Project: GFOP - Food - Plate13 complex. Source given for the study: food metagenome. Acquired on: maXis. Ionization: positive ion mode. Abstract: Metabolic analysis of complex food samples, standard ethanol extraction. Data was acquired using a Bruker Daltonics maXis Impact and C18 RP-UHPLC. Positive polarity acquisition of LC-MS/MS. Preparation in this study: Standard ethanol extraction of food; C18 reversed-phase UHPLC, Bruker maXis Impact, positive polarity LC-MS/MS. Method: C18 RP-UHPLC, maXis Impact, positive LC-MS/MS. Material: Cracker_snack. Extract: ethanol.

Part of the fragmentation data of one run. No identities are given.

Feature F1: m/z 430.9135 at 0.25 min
strong (>30%): 267.045 365.106
medium (5-30%): 80.949 138.908 196.866 198.864 203.051 366.111
weak (<5%): 82.946 104.994 119.010 140.904 147.003 185.041 219.084 254.825 256.821 305.086 347.094 367.116

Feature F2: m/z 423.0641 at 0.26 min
strong (>30%): 365.106
medium (5-30%): 203.053 366.109
weak (<5%): 80.949 185.043 367.109

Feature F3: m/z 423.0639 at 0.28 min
strong (>30%): 365.105
medium (5-30%): 185.043 203.053 366.108
weak (<5%): 80.948 347.094 367.111

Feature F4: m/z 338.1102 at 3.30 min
strong (>30%): 175.039 207.066
medium (5-30%): 119.051 147.043 176.044 208.071 278.141
weak (<5%): 131.130 338.114

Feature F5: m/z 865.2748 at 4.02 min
strong (>30%): 865.272
medium (5-30%): 509.147
weak (<5%): 145.050 173.059 347.092 441.129 510.155

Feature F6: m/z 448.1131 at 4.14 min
strong (>30%): 135.044 149.023 219.017 237.030 263.061 279.040 367.086 448.114
medium (5-30%): 150.027 158.998 170.993 173.061 177.006 182.033 191.038 200.043 201.008 203.020 203.072 255.041 261.028 280.045 321.050 323.094 352.082 363.060 376.093 381.066

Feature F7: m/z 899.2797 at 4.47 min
strong (>30%): 145.049 203.070 205.071 353.103 371.113
medium (5-30%): 109.029 127.038 135.044 149.023 157.066 169.054 173.057 185.063 187.063 188.062 206.075 219.067 231.066 232.075 233.079 317.079 323.092 335.091 341.103 354.107 372.114 717.199 733.174

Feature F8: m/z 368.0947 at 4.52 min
strong (>30%): 135.044
medium (5-30%): 98.976 124.991 136.047 143.002 158.996 161.013 177.007 185.014 201.007 203.024 219.017 237.030
weak (<5%): 116.985 128.985 179.021 195.020 203.072 255.038 363.063

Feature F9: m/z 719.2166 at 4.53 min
strong (>30%): 487.142 719.214
medium (5-30%): 135.044 488.146 717.202
weak (<5%): 136.048 145.048 177.011 203.071 204.072 219.017 345.046 347.095 363.060 381.071 489.151 503.105 504.111

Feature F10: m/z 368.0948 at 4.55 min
strong (>30%): 135.044 151.039 185.060
medium (5-30%): 98.974 129.067 131.045 137.022 147.043 157.063 159.042 161.061 173.060 175.042 186.069 187.076 201.008 215.076 219.017 219.083 235.077 247.075 265.088 275.067 277.089 282.052 293.081 305.079 335.090

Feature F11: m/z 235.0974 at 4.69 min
strong (>30%): 144.059 160.053 175.075 187.076
medium (5-30%): 115.055 132.054 137.059 143.048 145.065 155.061 161.054 172.052 173.058 176.077
weak (<5%): 117.071 128.063 157.066

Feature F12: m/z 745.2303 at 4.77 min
strong (>30%): 745.233
medium (5-30%): 389.106
weak (<5%): 329.090 390.105

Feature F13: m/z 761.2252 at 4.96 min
strong (>30%): 761.229
medium (5-30%): 389.104 529.154 530.160
weak (<5%): 135.044 162.029

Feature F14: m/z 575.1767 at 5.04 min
strong (>30%): 135.044 151.039 185.061
medium (5-30%): 109.031 127.041 136.048 137.024 145.054 161.060 173.060 186.063 187.062 188.065 189.053 201.053 203.069 204.076 205.074 215.073 233.081 277.084 293.077 305.084 323.091 335.093 337.107 353.106
weak (<5%): 152.044

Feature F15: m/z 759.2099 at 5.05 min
strong (>30%): 759.210
medium (5-30%): 389.105

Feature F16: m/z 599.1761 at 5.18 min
strong (>30%): 367.101 599.173
medium (5-30%): 227.052 353.232 368.103 597.157
weak (<5%): 135.043 162.027 387.203

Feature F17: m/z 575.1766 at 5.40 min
strong (>30%): 135.044 151.038 173.059 185.059 187.063 203.072
medium (5-30%): 109.029 127.040 136.046 137.023 145.049 152.040 161.058 175.073 186.065 201.051 204.071 215.071 233.080 249.075 263.071 277.088 293.085 305.081 323.091 335.091 353.105 354.105

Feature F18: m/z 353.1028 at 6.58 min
strong (>30%): 151.039 185.060 186.066 277.087
medium (5-30%): 129.068 135.043 137.023 152.041 157.063 163.041 173.059 187.076 219.080 235.075 236.081 237.090 247.072 248.084 262.063 263.069 265.084 275.067 278.057 282.057 293.080 305.081 320.068 335.089

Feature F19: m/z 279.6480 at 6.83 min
strong (>30%): 104.108 184.073 216.978
medium (5-30%): 86.098 112.992 118.920 124.999 131.002 136.931 139.032 149.014 154.941 162.949 163.016 166.062 167.025 172.953 180.958 190.963 198.968 210.970 217.987 228.978 240.103
weak (<5%): 95.088 148.038 167.044 192.960

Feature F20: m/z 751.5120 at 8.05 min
strong (>30%): 751.517
weak (<5%): 751.383

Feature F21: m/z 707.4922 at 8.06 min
strong (>30%): 707.490
weak (<5%): 133.089 184.075

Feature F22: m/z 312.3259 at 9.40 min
strong (>30%): 312.325
medium (5-30%): 88.077 149.061

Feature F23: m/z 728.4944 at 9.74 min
strong (>30%): 728.499
medium (5-30%): 679.449

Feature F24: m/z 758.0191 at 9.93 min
strong (>30%): 184.074 758.022
medium (5-30%): 505.339 756.506
weak (<5%): 117.089 233.178 679.454

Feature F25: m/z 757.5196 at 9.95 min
strong (>30%): 184.074 757.517
weak (<5%): 117.093 184.042 185.076 284.813 755.463

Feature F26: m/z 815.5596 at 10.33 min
strong (>30%): 184.074 815.558
medium (5-30%): 117.092
weak (<5%): 185.074 186.122 284.812 337.107 447.292 505.344 563.379 621.420 679.462

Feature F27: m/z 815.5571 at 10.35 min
strong (>30%): 184.073 815.558
weak (<5%): 186.127 208.001 233.177 284.814 389.257 447.299 505.329 563.367 679.469 737.501 812.058

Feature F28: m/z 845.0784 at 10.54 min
strong (>30%): 845.083
medium (5-30%): 505.336 621.423 843.570
weak (<5%): 81.033 157.111 175.134 184.072 190.905 331.208 389.247 447.299 563.365 679.461 737.501

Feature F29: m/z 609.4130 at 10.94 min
strong (>30%): 609.410
medium (5-30%): 447.291

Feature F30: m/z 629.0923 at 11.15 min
strong (>30%): 629.093
medium (5-30%): 389.251 438.289
weak (<5%): 563.393

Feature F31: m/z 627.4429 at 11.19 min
strong (>30%): 190.899 438.284 624.034 625.397
medium (5-30%): 284.816 389.252 409.264 467.301 563.375

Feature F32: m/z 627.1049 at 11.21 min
strong (>30%): 624.033
medium (5-30%): 389.250 409.255 438.285 447.299 496.328 505.331 563.371 621.424 623.026 625.031

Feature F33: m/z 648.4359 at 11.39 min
strong (>30%): 648.441
medium (5-30%): 438.293
weak (<5%): 400.259 505.333 563.382

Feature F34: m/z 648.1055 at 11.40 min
strong (>30%): 648.106
weak (<5%): 505.338 563.382

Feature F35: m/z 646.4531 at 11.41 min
strong (>30%): 380.242 409.263 447.289 505.341 621.420 632.091

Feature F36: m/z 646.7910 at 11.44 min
strong (>30%): 409.264 438.289 447.292 505.331 632.421

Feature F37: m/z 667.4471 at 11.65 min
strong (>30%): 667.447
weak (<5%): 351.219 389.247 409.267 481.807 505.331 651.438

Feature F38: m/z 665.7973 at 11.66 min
strong (>30%): 447.295 452.284 467.306 481.309 505.334 651.772

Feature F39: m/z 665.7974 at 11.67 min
strong (>30%): 87.046 365.219 389.255 394.247 447.306 452.291 475.284 505.327 510.571 510.829 591.366 652.103

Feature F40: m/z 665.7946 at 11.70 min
strong (>30%): 87.044 117.092 389.251 394.240 409.267 438.288 467.811 505.333 525.340 533.329 652.100

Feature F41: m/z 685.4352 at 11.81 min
strong (>30%): 685.435
weak (<5%): 665.458

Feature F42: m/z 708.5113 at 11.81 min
strong (>30%): 495.265 551.327 552.331 607.391 608.394 663.453 664.458
medium (5-30%): 439.203 496.270 609.404 665.451 708.515
weak (<5%): 440.209 497.281 553.337 607.289 663.343 705.460

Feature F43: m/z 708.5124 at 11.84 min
strong (>30%): 495.266 551.330 552.334 607.390 608.394 663.453 664.458
medium (5-30%): 439.201 496.273 553.335 609.399 665.458 705.799
weak (<5%): 495.206 497.274 663.357 686.456 687.131

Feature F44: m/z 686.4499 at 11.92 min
strong (>30%): 686.447
medium (5-30%): 539.852
weak (<5%): 117.089 438.291 452.285 452.786 475.281 481.309 591.374 671.116

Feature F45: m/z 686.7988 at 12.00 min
strong (>30%): 686.797
medium (5-30%): 447.293
weak (<5%): 158.968 409.270 467.313 487.319 496.830 559.508 680.465 683.434

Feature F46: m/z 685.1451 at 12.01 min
strong (>30%): 409.258 409.763 447.292 467.307 525.338 679.459 680.478 683.436

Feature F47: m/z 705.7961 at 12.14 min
strong (>30%): 705.796
medium (5-30%): 452.287 510.316 650.413 690.135 690.464 690.800
weak (<5%): 533.332 607.398

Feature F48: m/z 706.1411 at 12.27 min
strong (>30%): 706.145
medium (5-30%): 551.336 607.389 663.456
weak (<5%): 495.277 563.387 583.395 703.482

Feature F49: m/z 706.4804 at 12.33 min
strong (>30%): 706.480
weak (<5%): 87.048 438.290 679.456

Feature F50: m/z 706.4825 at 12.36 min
strong (>30%): 706.482
medium (5-30%): 409.265 438.286
weak (<5%): 117.094 447.298 448.296 525.346 703.306
